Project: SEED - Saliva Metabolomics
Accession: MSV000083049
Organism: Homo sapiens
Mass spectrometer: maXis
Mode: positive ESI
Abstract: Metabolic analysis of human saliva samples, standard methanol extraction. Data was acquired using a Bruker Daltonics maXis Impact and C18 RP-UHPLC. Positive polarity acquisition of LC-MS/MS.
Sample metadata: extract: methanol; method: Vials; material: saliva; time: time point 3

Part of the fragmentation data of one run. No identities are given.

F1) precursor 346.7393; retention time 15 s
big peaks: 212.8524, 196.8773
mid-size peaks: 112.8962, 114.8937, 214.8506, 174.8988
small peaks: 198.8771, 175.1138, 228.9764, 139.9139, 94.9287, 156.8856

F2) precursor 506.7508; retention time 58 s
big peaks: 506.7510, 127.0874, 442.7218, 155.0822
mid-size peaks: 443.2235, 484.2412, 70.0654, 244.1292, 498.2372, 385.1894, 484.7408, 498.7379, 476.2281
small peaks: 147.0773

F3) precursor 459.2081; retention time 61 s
big peaks: 127.0872, 155.0821, 70.0653, 244.1303
mid-size peaks: 353.1443, 405.1854, 147.0770, 431.1991, 433.1823, 382.1715, 156.0838, 169.0594, 226.1210, 227.1040

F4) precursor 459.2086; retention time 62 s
big peaks: 127.0872, 155.0815, 70.0656
mid-size peaks: 244.1296, 405.1865, 147.0771, 430.6953, 353.1433, 128.0891, 382.1703, 431.1994, 156.0855, 227.1032, 410.1662

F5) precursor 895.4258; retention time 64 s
big peaks: 895.4255, 652.3041
mid-size peaks: 565.2732, 244.1294, 635.2830, 653.3072, 155.0815, 741.3543, 380.1940, 634.2944
small peaks: 331.1632, 127.0869, 548.2470, 437.2160

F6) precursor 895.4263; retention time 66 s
big peaks: 895.4255, 652.3049
mid-size peaks: 565.2751, 244.1299, 155.0820, 653.3071, 741.3545, 635.2841
small peaks: 331.1633, 380.1929, 634.2957, 437.2151, 127.0873, 548.2514

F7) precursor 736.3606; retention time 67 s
big peaks: 736.3599
mid-size peaks: 110.0715, 727.8484, 663.3234, 607.8102, 257.1253, 214.1303, 197.1042, 728.3473, 585.3009, 663.8256, 258.1093, 599.2977, 599.7982

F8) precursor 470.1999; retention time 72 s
big peaks: 470.1986, 288.1165, 458.6780, 244.1297, 444.6799, 403.1603, 126.0549, 459.1793, 226.1193, 127.0870, 147.0777, 98.0596, 70.0654, 418.7207

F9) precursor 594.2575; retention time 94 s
big peaks: 127.0872, 155.0822, 244.1296
mid-size peaks: 147.0769, 552.2228, 594.2575, 551.2120, 565.7448, 226.1200, 70.0659, 227.1053, 566.2487, 252.1342, 494.1851

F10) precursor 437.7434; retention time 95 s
big peaks: 127.0870, 155.0821, 244.1300, 283.1774, 380.2299, 129.1026, 186.1245, 70.0653
mid-size peaks: 147.0770, 126.0552, 98.0604, 195.1138, 381.2335, 252.1357

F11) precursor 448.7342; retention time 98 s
big peaks: 127.0871, 155.0826, 388.1953, 70.0655
mid-size peaks: 244.1275, 389.1863, 420.2196, 128.0913, 147.0770, 343.1727, 226.1207, 402.2120, 252.1366, 291.1441

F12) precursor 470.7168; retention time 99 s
big peaks: 470.7147
mid-size peaks: 468.2085, 456.7225, 457.2197, 98.0598, 467.7098, 448.1982, 383.6865, 127.0874, 186.1287, 288.0963
